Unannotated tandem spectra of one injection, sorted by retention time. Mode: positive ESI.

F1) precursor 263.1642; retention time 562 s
> 161.097 13
> 175.076 10
> 179.071 15
> 189.091 26
> 189.128 9
> 191.071 20
> 193.086 45
> 203.107 12
> 203.143 11
> 206.094 274
> 207.102 14
> 208.110 188
> 216.115 14
> 220.110 9
> 221.118 314
> 231.138 24
> 232.146 41
> 233.118 35
> 235.133 29
> 245.154 11
> 248.141 145
> 263.164 999

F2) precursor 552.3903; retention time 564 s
> 81.070 29
> 93.070 28
> 95.086 45
> 102.055 37
> 110.097 40
> 119.086 31
> 121.101 31
> 122.097 34
> 123.081 35
> 156.102 231
> 164.108 30
> 184.074 32
> 196.134 79
> 236.166 37
> 292.191 28
> 310.201 133
> 322.238 33
> 460.342 36
> 478.354 75
> 516.370 147
> 534.380 999
> 552.391 907

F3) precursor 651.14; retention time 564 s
> 81.070 28
> 95.086 23
> 173.039 243
> 176.975 38
> 185.039 42
> 191.050 60
> 196.979 33
> 203.050 106
> 214.990 999
> 233.000 40
> 253.006 129
> 271.016 362
> 309.242 24
> 324.891 31
> 342.902 24
> 369.222 37
> 393.163 55
> 411.173 110
> 449.188 120
> 505.219 29
> 555.364 26
> 597.412 41

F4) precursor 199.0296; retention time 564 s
> 78.997 45
> 97.008 196
> 106.992 469
> 125.002 999
> 130.008 33
> 148.019 47
> 158.003 501
> 176.013 251

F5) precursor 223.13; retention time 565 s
> 109.065 21
> 149.024 999
> 150.976 21
> 163.112 39
> 166.972 52
> 176.981 197
> 177.055 221
> 178.972 915
> 184.982 22
> 194.966 152
> 194.991 33
> 196.982 42
> 199.997 179
> 223.133 310

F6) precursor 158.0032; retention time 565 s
> 78.997 105
> 97.008 443
> 106.992 486
> 125.003 999
> 130.008 22
> 148.019 32
> 158.003 21

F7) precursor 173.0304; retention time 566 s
> 97.008 28
> 99.003 121
> 104.009 21
> 122.019 682
> 132.004 236
> 145.035 29
> 150.014 999
> 173.030 51

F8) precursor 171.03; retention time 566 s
> 78.997 103
> 97.008 764
> 102.013 35
> 120.024 475
> 130.008 579
> 148.019 999

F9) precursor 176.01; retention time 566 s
> 78.997 42
> 97.008 259
> 106.992 370
> 120.024 21
> 125.003 999
> 130.008 36
> 138.034 48
> 148.019 156
> 158.003 231
> 166.029 191
> 176.014 173

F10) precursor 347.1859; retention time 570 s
> 91.054 76
> 93.070 102
> 95.049 78
> 95.086 86
> 105.070 96
> 107.086 79
> 119.086 75
> 121.101 449
> 123.117 112
> 137.060 999
> 139.076 77
> 145.102 97
> 149.096 994
> 157.101 73
> 167.070 77
> 171.117 87
> 203.107 87
> 245.154 270
> 259.132 81
> 287.164 565
> 329.175 74
> 347.185 284

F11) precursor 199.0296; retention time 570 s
> 78.997 47
> 97.008 198
> 106.992 472
> 125.002 999
> 130.008 31
> 148.018 46
> 158.003 475
> 176.013 236

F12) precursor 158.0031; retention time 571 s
> 78.997 102
> 97.008 435
> 106.992 475
> 125.003 999
> 130.008 25
> 148.019 33
> 158.003 20

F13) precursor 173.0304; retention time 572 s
> 97.008 28
> 99.003 123
> 104.009 20
> 122.019 686
> 132.004 238
> 145.035 30
> 150.014 999
> 173.030 53

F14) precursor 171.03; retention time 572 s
> 78.997 110
> 97.008 771
> 102.013 34
> 120.024 475
> 130.008 581
> 148.019 999

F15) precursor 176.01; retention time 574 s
> 78.997 42
> 97.008 271
> 106.992 371
> 120.024 22
> 125.003 999
> 130.008 33
> 138.034 59
> 148.019 166
> 158.003 227
> 166.029 216
> 176.014 173

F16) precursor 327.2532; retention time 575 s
> 79.055 205
> 81.070 774
> 91.054 165
> 93.070 353
> 95.086 999
> 97.101 185
> 105.070 234
> 107.086 235
> 109.101 494
> 119.086 354
> 121.101 578
> 123.117 204
> 133.101 415
> 135.117 326
> 139.112 221
> 147.117 302
> 151.148 169
> 161.133 260
> 217.195 529
> 235.206 345
> 277.216 242
> 309.243 252

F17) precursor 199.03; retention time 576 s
> 78.997 44
> 97.008 194
> 106.992 467
> 125.002 999
> 130.008 34
> 148.018 47
> 158.003 470
> 176.013 245

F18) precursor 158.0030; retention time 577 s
> 78.997 113
> 97.008 460
> 106.992 485
> 125.002 999
> 130.008 25
> 148.018 37
> 158.003 21

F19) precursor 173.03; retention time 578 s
> 97.008 27
> 99.003 119
> 122.019 682
> 132.004 236
> 145.035 31
> 150.014 999
> 173.030 53

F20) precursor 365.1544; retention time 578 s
> 209.039 44
> 225.034 55
> 253.029 115
> 265.102 27
> 271.039 314
> 281.096 106
> 309.091 140
> 327.102 999
> 365.151 39

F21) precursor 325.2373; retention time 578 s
> 79.055 327
> 81.070 476
> 85.065 189
> 93.070 539
> 95.086 377
> 105.070 186
> 107.086 404
> 109.101 305
> 119.086 179
> 121.101 529
> 123.117 193
> 131.086 273
> 133.101 282
> 135.117 920
> 145.101 275
> 147.117 240
> 149.133 570
> 159.117 316
> 173.133 221
> 205.195 240
> 215.180 999
> 233.190 860

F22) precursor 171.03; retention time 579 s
> 78.997 104
> 97.008 766
> 102.013 34
> 120.024 474
> 130.008 568
> 143.040 21
> 148.019 999

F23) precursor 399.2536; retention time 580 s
> 95.049 229
> 105.070 148
> 107.086 91
> 119.086 162
> 123.081 142
> 131.086 177
> 133.101 109
> 143.086 98
> 145.101 230
> 151.076 495
> 157.101 103
> 159.117 95
> 161.096 119
> 173.096 308
> 173.133 185
> 179.107 122
> 181.123 100
> 183.117 99
> 189.128 182
> 201.128 434
> 207.138 318
> 381.243 999

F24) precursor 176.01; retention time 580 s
> 78.997 44
> 97.008 257
> 106.992 377
> 120.024 22
> 125.003 999
> 130.008 34
> 138.034 62
> 148.019 184
> 158.003 234
> 166.029 252
> 176.014 175

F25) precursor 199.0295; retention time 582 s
> 78.997 45
> 97.008 195
> 106.992 454
> 125.002 999
> 130.008 32
> 148.018 50
> 158.003 465
> 176.013 251

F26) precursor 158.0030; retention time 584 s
> 78.997 112
> 97.008 445
> 106.992 470
> 125.003 999
> 130.008 25
> 148.018 39
> 158.003 21

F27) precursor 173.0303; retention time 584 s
> 97.008 27
> 99.003 120
> 122.019 692
> 132.004 236
> 145.035 35
> 150.014 999
> 173.030 57

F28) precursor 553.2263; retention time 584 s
> 99.044 82
> 135.023 44
> 159.024 57
> 171.024 63
> 177.034 110
> 187.018 54
> 189.034 61
> 201.035 54
> 219.045 116
> 226.981 73
> 240.996 140
> 268.990 46
> 271.006 44
> 283.006 262
> 285.242 47
> 307.007 47
> 325.018 74
> 325.235 45
> 331.206 57
> 343.028 999
> 345.223 48
> 387.233 55

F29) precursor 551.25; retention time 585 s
> 79.055 34
> 81.070 42
> 91.054 34
> 93.070 40
> 95.086 43
> 105.070 39
> 107.086 68
> 119.086 30
> 121.101 37
> 131.086 47
> 133.101 37
> 145.101 35
> 149.021 32
> 214.990 31
> 230.994 44
> 249.004 63
> 325.235 999
> 341.054 36
> 387.215 392
> 389.232 85
> 447.349 36
> 551.244 161

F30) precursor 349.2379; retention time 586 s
> 81.070 606
> 91.054 700
> 93.070 711
> 95.086 622
> 105.070 616
> 107.086 853
> 109.101 610
> 119.086 857
> 121.101 575
> 131.086 650
> 133.101 611
> 145.101 725
> 149.060 509
> 159.117 623
> 161.133 503
> 173.133 731
> 215.180 999
> 233.117 950
> 239.180 776
> 257.190 933
> 271.169 876
> 349.237 713

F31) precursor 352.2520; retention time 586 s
> 81.070 122
> 83.086 64
> 95.086 154
> 97.101 49
> 105.996 108
> 109.101 121
> 123.117 46
> 124.006 692
> 137.133 20
> 252.269 143
> 334.241 999
> 352.253 247

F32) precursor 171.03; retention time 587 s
> 78.997 108
> 97.008 793
> 102.013 34
> 120.024 484
> 130.008 578
> 143.040 20
> 148.019 999

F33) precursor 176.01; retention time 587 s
> 78.997 41
> 97.008 262
> 106.992 366
> 120.024 21
> 125.003 999
> 130.008 39
> 138.034 65
> 148.019 197
> 158.003 216
> 166.029 259
> 176.014 173

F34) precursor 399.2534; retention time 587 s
> 95.049 261
> 105.070 142
> 107.086 90
> 119.086 172
> 123.081 134
> 131.086 196
> 133.101 108
> 143.086 83
> 145.101 313
> 151.076 523
> 157.101 94
> 161.096 107
> 163.112 107
> 173.096 355
> 173.133 178
> 179.107 105
> 181.122 103
> 183.117 97
> 189.128 178
> 201.128 471
> 207.138 404
> 381.243 999

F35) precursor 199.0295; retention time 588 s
> 78.997 45
> 97.008 192
> 106.992 463
> 125.002 999
> 130.008 35
> 148.018 51
> 158.003 466
> 176.013 242

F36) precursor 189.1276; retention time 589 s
> 105.070 22
> 119.086 30
> 133.101 26
> 143.086 39
> 145.101 135
> 147.081 35
> 147.117 40
> 148.019 51
> 156.094 361
> 159.117 206
> 166.029 103
> 171.117 869
> 174.104 50
> 189.128 999

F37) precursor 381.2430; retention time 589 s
> 81.070 200
> 93.070 220
> 95.049 415
> 95.086 213
> 105.070 287
> 107.086 214
> 119.086 303
> 123.081 299
> 131.086 384
> 133.101 286
> 145.102 389
> 151.076 902
> 161.097 214
> 163.112 278
> 173.096 283
> 173.133 290
> 181.122 378
> 183.117 236
> 189.128 304
> 201.128 879
> 207.138 642
> 381.246 999

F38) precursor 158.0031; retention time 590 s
> 78.997 105
> 97.008 463
> 106.992 467
> 125.003 999
> 130.008 28
> 148.019 41
> 158.003 21

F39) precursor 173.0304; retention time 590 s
> 97.008 28
> 99.003 128
> 104.008 21
> 122.019 700
> 132.004 239
> 145.035 34
> 150.014 999
> 173.030 56

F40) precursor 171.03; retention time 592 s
> 78.997 104
> 97.008 803
> 102.013 35
> 120.024 492
> 130.008 582
> 148.019 999

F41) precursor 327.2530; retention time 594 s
> 79.055 193
> 81.070 835
> 83.086 203
> 91.054 196
> 93.070 326
> 95.086 999
> 105.070 214
> 107.086 325
> 109.101 525
> 113.096 211
> 119.086 256
> 121.101 497
> 123.117 329
> 133.101 295
> 135.117 457
> 137.133 221
> 147.117 314
> 161.133 274
> 217.195 856
> 235.206 581
> 291.156 192
> 309.243 423

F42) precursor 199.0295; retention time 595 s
> 78.997 43
> 97.008 195
> 106.992 450
> 125.002 999
> 130.008 36
> 148.018 55
> 158.003 475
> 176.013 265

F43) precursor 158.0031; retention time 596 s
> 78.997 99
> 97.008 455
> 106.992 450
> 120.024 23
> 125.003 999
> 130.008 30
> 148.019 47
> 158.003 21

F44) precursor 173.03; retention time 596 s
> 97.008 27
> 99.003 122
> 104.009 20
> 122.019 689
> 132.004 235
> 145.035 34
> 150.014 999
> 173.030 61

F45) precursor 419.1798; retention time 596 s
> 97.008 59
> 120.024 51
> 130.008 607
> 148.019 999
> 171.035 33
> 209.965 136
> 227.976 187

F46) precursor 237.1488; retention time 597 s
> 81.070 41
> 83.086 42
> 95.086 36
> 107.086 84
> 109.065 44
> 119.086 52
> 121.101 62
> 123.081 71
> 127.076 134
> 133.101 50
> 135.081 130
> 153.091 469
> 163.076 51
> 172.978 38
> 173.133 149
> 175.149 113
> 181.087 36
> 191.143 107
> 194.966 36
> 209.154 225
> 219.138 298
> 237.149 999

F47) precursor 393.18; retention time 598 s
> 95.086 23
> 97.008 28
> 122.019 999
> 145.035 54
> 201.976 385
> 219.987 139
> 224.992 27
> 265.005 21
> 311.126 23
> 347.202 66

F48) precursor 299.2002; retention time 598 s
> 81.070 386
> 91.054 270
> 105.070 558
> 107.086 398
> 119.086 999
> 121.101 379
> 131.086 552
> 133.101 383
> 143.086 491
> 145.101 426
> 147.117 425
> 156.094 347
> 157.102 619
> 169.101 296
> 171.117 975
> 173.133 295
> 183.117 274
> 189.128 669
> 197.133 444
> 199.148 415
> 207.138 344
> 281.189 289

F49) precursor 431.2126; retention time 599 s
> 147.081 327
> 169.101 161
> 187.112 209
> 189.091 67
> 219.175 246
> 235.055 65
> 237.034 52
> 255.044 119
> 265.102 69
> 273.054 66
> 283.112 84
> 293.096 542
> 295.075 207
> 311.107 584
> 313.086 154
> 329.118 287
> 339.175 74
> 349.159 78
> 367.170 226
> 385.181 147
> 390.186 62
> 408.197 999

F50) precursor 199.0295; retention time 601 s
> 78.997 44
> 97.008 186
> 106.992 444
> 125.002 999
> 130.008 35
> 148.019 54
> 158.003 479
> 176.013 282

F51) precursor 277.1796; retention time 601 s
> 147.044 791
> 165.055 999
> 203.107 206
> 221.117 442
> 259.169 48
> 277.181 20

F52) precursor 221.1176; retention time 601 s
> 119.049 44
> 147.044 999
> 165.055 457
> 174.985 23
> 203.107 146
> 221.117 33

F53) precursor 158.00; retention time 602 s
> 78.997 90
> 97.008 453
> 106.992 442
> 120.024 24
> 125.002 999
> 130.008 32
> 148.018 51

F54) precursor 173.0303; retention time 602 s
> 97.008 28
> 99.003 123
> 104.008 21
> 122.019 694
> 132.004 239
> 145.035 33
> 150.014 999
> 173.030 61

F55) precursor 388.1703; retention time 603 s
> 81.070 39
> 91.054 131
> 95.086 37
> 107.086 22
> 177.128 34
> 187.075 97
> 243.138 207
> 259.169 278
> 263.086 51
> 281.096 78
> 296.331 73
> 365.155 63
> 383.165 999

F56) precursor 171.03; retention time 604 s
> 78.997 88
> 97.008 778
> 102.013 30
> 120.024 476
> 130.008 568
> 143.040 20
> 148.019 999

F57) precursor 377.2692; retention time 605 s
> 81.070 324
> 91.054 238
> 93.070 302
> 95.086 346
> 105.070 251
> 107.086 271
> 119.086 331
> 121.101 348
> 131.086 364
> 133.101 351
> 135.117 279
> 145.101 341
> 147.117 250
> 159.117 302
> 161.133 248
> 173.133 338
> 175.148 239
> 187.148 321
> 201.164 489
> 267.211 798
> 285.221 999
> 377.270 823

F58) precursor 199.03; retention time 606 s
> 78.997 40
> 97.008 190
> 106.992 438
> 125.002 999
> 130.008 34
> 148.018 53
> 158.003 467
> 176.013 280

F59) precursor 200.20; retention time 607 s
> 78.997 41
> 88.076 27
> 97.008 227
> 106.992 383
> 107.995 73
> 125.003 999
> 126.006 195
> 128.951 59
> 130.008 30
> 135.946 21
> 146.961 57
> 148.019 53
> 153.956 22
> 158.003 181
> 158.962 26
> 159.007 313
> 176.014 135
> 177.017 226
> 200.201 237

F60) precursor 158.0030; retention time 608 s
> 78.997 89
> 97.008 451
> 106.992 415
> 120.024 29
> 125.002 999
> 130.008 37
> 148.018 60

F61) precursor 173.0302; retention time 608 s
> 97.008 26
> 99.003 119
> 122.019 679
> 132.003 225
> 145.035 34
> 150.014 999
> 173.030 62

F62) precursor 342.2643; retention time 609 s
> 79.055 186
> 81.070 350
> 83.086 257
> 88.112 115
> 93.070 279
> 95.086 363
> 97.065 100
> 97.101 450
> 107.086 247
> 109.101 187
> 121.101 180
> 125.096 274
> 140.107 108
> 142.123 559
> 156.138 154
> 174.149 108
> 186.113 141
> 229.009 340
> 230.012 338
> 292.227 395
> 310.237 279
> 342.265 999

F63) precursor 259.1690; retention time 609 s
> 93.070 55
> 95.086 94
> 119.086 120
> 131.086 142
> 133.101 102
> 143.086 157
> 145.101 55
> 157.102 177
> 159.118 109
> 171.117 185
> 173.133 91
> 185.133 162
> 194.967 135
> 199.112 114
> 199.148 182
> 201.127 107
> 203.107 327
> 213.164 98
> 217.159 86
> 227.144 91
> 241.159 245
> 259.168 999

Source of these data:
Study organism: Pseudonitzschia
Instrument: Q-Exactive
Sample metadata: material: coastal seawater dissolved organic matter; extract: unfiltered; setting: coastal seawater site
Dataset: Pseudonitzschia Metabolomes
Tags: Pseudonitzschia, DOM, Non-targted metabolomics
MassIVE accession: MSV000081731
